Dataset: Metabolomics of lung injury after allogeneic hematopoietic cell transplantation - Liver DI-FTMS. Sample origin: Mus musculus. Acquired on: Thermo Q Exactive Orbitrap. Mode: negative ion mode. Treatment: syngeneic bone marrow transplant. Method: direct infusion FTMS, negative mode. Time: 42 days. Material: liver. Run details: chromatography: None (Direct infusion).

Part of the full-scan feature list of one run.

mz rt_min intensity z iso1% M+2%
1186.828 2.32 3.5e5 - - -
1319.815 2.32 1.3e5 - - -
216.082 2.41 7.8e5 - - -
1086.834 2.41 4.1e5 1 20 -
1384.804 2.41 2.5e5 - - -
1386.815 2.41 2.2e5 - - -
1419.809 2.41 1.5e5 - - -
1287.825 2.41 7.8e4 - - -
875.587 2.41 6.8e4 - - -
987.844 2.50 7.6e4 - - -
1119.827 2.50 6.6e4 - - -
915.723 2.59 2.0e5 1 76 -
829.590 2.59 1.0e5 - - -
1272.818 2.59 6.6e4 - - -
773.564 2.59 5.8e4 - - -
1418.806 2.67 5.4e5 - - -
1318.812 2.67 4.9e5 - - -
1552.801 2.67 3.9e5 - - -
1584.791 2.67 3.7e5 - - -
1484.798 2.67 3.3e5 1 30 -
850.579 2.67 2.3e5 - - -
1550.790 2.67 1.3e5 - - -
1586.803 2.67 1.1e5 - - -
1434.716 2.67 8.2e4 - - -
832.604 2.67 8.1e4 - - -
652.481 2.67 7.1e4 - - -
657.506 2.67 6.9e4 - - -
836.618 2.67 6.6e4 - - -
202.079 2.76 5.6e6 - - -
770.554 2.76 1.5e5 - - -
853.593 2.76 9.3e4 - - -
854.597 2.76 8.3e4 - - -
372.304 2.76 5.9e4 - - -
825.581 2.85 2.9e5 - - -
865.707 2.85 8.7e4 - - -
772.611 2.85 8.4e4 - - -
835.615 2.85 6.3e4 - - -
743.535 2.85 6.2e4 - - -
850.584 2.94 2.1e5 - - -
832.604 2.94 8.5e4 - - -
